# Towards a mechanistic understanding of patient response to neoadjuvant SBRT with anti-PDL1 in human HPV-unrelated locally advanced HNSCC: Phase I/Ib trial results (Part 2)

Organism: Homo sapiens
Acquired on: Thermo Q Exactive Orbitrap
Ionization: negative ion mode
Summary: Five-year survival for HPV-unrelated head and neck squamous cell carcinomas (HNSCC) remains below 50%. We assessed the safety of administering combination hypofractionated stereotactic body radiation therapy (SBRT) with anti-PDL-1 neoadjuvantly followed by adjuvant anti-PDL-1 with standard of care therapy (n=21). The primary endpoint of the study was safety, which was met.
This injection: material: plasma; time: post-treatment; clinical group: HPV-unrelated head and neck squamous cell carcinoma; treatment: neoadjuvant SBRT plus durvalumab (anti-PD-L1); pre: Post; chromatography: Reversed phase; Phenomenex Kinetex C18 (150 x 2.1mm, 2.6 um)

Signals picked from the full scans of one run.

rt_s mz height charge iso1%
33 247.943 7.0e4 - -
33 461.946 6.6e4 - -
33 687.910 5.8e4 - -
33 296.938 5.2e4 - -
34 116.948 1.9e5 - -
34 88.010 1.3e5 - -
34 131.961 7.9e4 - -
34 250.932 6.0e4 - -
34 160.954 5.9e4 - -
34 164.045 5.1e4 - -
34 168.998 7.6e4 - -
34 229.454 1.9e5 - -
34 879.938 1.9e5 1 65
34 158.959 1.3e5 - -
34 304.960 1.2e5 - -
34 426.963 7.5e4 - -
34 140.964 6.9e4 - -
34 448.960 6.6e4 - -
34 406.019 4.6e4 - -
34 303.952 1.8e5 - -
34 171.997 9.1e4 - -
34 310.954 8.2e4 - -
34 145.941 7.5e4 - -
34 90.932 6.7e4 - -
34 683.905 6.6e4 - -
35 159.956 2.1e5 - -
35 408.008 1.5e5 - -
35 433.963 1.3e5 - -
36 344.906 1.9e5 - -
36 348.001 1.5e5 - -
36 290.983 1.7e5 - -
36 98.963 1.6e5 - -
36 160.938 1.2e5 - -
37 130.964 1.4e5 - -
37 125.034 1.0e5 - -
37 72.992 1.2e5 - -
37 124.014 1.2e5 - -
37 95.506 1.1e5 - -
37 110.035 9.1e4 - -
38 132.029 1.4e5 - -
38 199.968 1.9e5 - -
38 115.002 1.3e5 - -
39 107.024 1.1e5 - -
39 103.951 1.5e5 - -
39 124.990 1.3e5 - -
39 110.023 6.4e4 - -
39 176.009 2.1e5 - -
39 249.035 2.0e5 - -
39 254.944 2.0e5 - -
39 364.961 2.0e5 - -
39 307.002 1.8e5 - -
39 131.045 1.8e5 - -
39 186.956 1.8e5 - -
39 205.017 1.7e5 - -
39 235.020 1.7e5 - -
39 402.938 1.6e5 - -
39 316.986 1.6e5 - -
39 374.945 8.9e4 - -
39 116.034 8.2e4 - -
40 362.992 2.0e5 - -
40 127.995 1.9e5 - -
40 384.974 1.9e5 - -
40 125.023 1.8e5 - -
40 73.028 1.7e5 - -
40 309.068 1.5e5 - -
40 580.960 1.5e5 - -
40 271.007 1.2e5 - -
40 142.011 1.2e5 - -
40 480.992 1.2e5 - -
40 334.050 1.1e5 - -
40 446.964 8.6e4 - -
40 298.807 8.6e4 - -
40 416.053 7.6e4 - -
40 350.946 7.2e4 - -
40 181.070 1.8e5 - -
40 95.012 1.6e5 - -
40 151.060 1.6e5 - -
40 320.034 1.3e5 - -
40 715.039 1.2e5 - -
40 293.049 1.2e5 - -
40 155.001 1.1e5 - -
40 120.011 1.1e5 - -
40 252.046 8.4e4 - -
40 457.018 6.5e4 - -
40 102.055 1.4e5 - -
41 296.135 1.9e5 - -
41 284.072 1.7e5 - -
41 199.037 1.5e5 - -
41 81.033 1.5e5 - -
41 147.065 1.3e5 - -
41 173.081 1.2e5 - -
41 221.066 1.0e5 - -
41 157.086 9.2e4 - -
41 814.807 6.3e4 - -
41 852.723 2.1e5 - -
41 765.839 2.1e5 - -
41 199.058 2.1e5 - -
41 246.074 2.0e5 - -
41 590.754 2.0e5 - -
41 400.865 2.0e5 - -
41 356.098 2.0e5 - -
41 636.760 1.9e5 - -
41 181.050 1.9e5 - -
41 238.077 1.7e5 - -
41 650.776 1.7e5 - -
41 219.033 1.7e5 - -
41 276.000 1.7e5 - -
41 188.986 1.6e5 - -
41 362.081 1.6e5 - -
41 218.103 1.6e5 - -
41 348.066 1.5e5 - -
41 130.943 1.4e5 - -
41 215.092 1.4e5 - -
41 435.086 1.3e5 - -
41 339.067 1.3e5 - -
41 262.070 1.2e5 - -
41 672.718 1.2e5 - -
41 266.062 1.2e5 - -
41 310.151 1.1e5 - -
41 444.084 1.1e5 - -
41 245.078 1.0e5 - -
41 207.050 1.0e5 - -
41 317.010 1.0e5 - -
41 150.054 9.5e4 - -
41 294.094 9.1e4 - -
41 732.721 8.8e4 - -
41 449.102 8.7e4 - -
41 710.739 8.7e4 - -
41 248.054 8.5e4 - -
41 774.705 7.8e4 - -
41 517.089 7.4e4 - -
41 848.754 6.7e4 - -
41 512.071 6.5e4 - -
41 122.032 5.7e4 - -
41 128.070 5.7e4 - -
42 948.741 1.7e5 - -
42 100.932 1.5e5 - -
42 934.725 1.1e5 - -
42 430.068 8.2e4 - -
42 838.706 6.2e4 - -
42 962.756 1.3e5 - -
42 920.710 6.8e4 - -
42 227.101 6.6e4 - -
42 718.705 5.7e4 - -
43 769.010 1.6e5 1 24
43 210.007 1.4e5 - -
43 783.027 9.9e4 - -
43 485.003 8.7e4 - -
43 567.006 6.4e4 - -
43 307.027 5.5e4 - -
43 580.960 5.4e4 - -
43 214.004 5.1e4 - -
43 594.975 4.8e4 - -
43 716.996 4.5e4 - -
43 676.978 4.5e4 - -
43 432.966 4.2e4 - -
43 225.024 3.4e4 - -
43 418.951 3.2e4 - -
43 797.041 2.8e4 - -
43 335.034 2.5e4 - -
43 730.950 2.4e4 - -
43 148.903 2.2e4 - -
43 403.000 1.4e5 - -
43 512.972 8.2e4 - -
43 851.013 7.6e4 - -
43 444.985 7.0e4 - -
43 350.963 6.3e4 - -
43 662.963 5.3e4 - -
43 389.031 5.2e4 - -
43 328.943 4.6e4 - -
43 364.979 4.2e4 - -
43 113.992 3.6e4 - -
43 350.945 3.5e4 - -
43 933.016 3.4e4 - -
43 634.039 3.2e4 - -
43 202.949 3.2e4 - -
43 698.970 2.7e4 - -
43 852.970 2.2e4 - -
43 634.994 8.5e4 - -
43 500.953 3.2e4 - -
43 364.960 2.4e4 - -
44 552.991 1.1e5 - -
44 702.981 8.2e4 - -
44 360.999 7.4e4 - -
44 282.958 6.0e4 - -
44 919.000 4.4e4 - -
44 630.983 3.6e4 - -
44 224.978 3.2e4 - -
44 428.987 3.2e4 - -
44 865.028 3.0e4 - -
44 377.092 2.6e4 - -
44 770.968 4.0e4 - -
44 308.956 2.9e4 - -
44 101.034 2.4e4 - -
44 156.990 2.0e5 - -
44 754.995 1.8e5 1 22
44 306.981 1.3e5 - -
44 142.974 1.2e5 - -
44 620.978 1.1e5 - -
44 170.118 7.6e4 - -
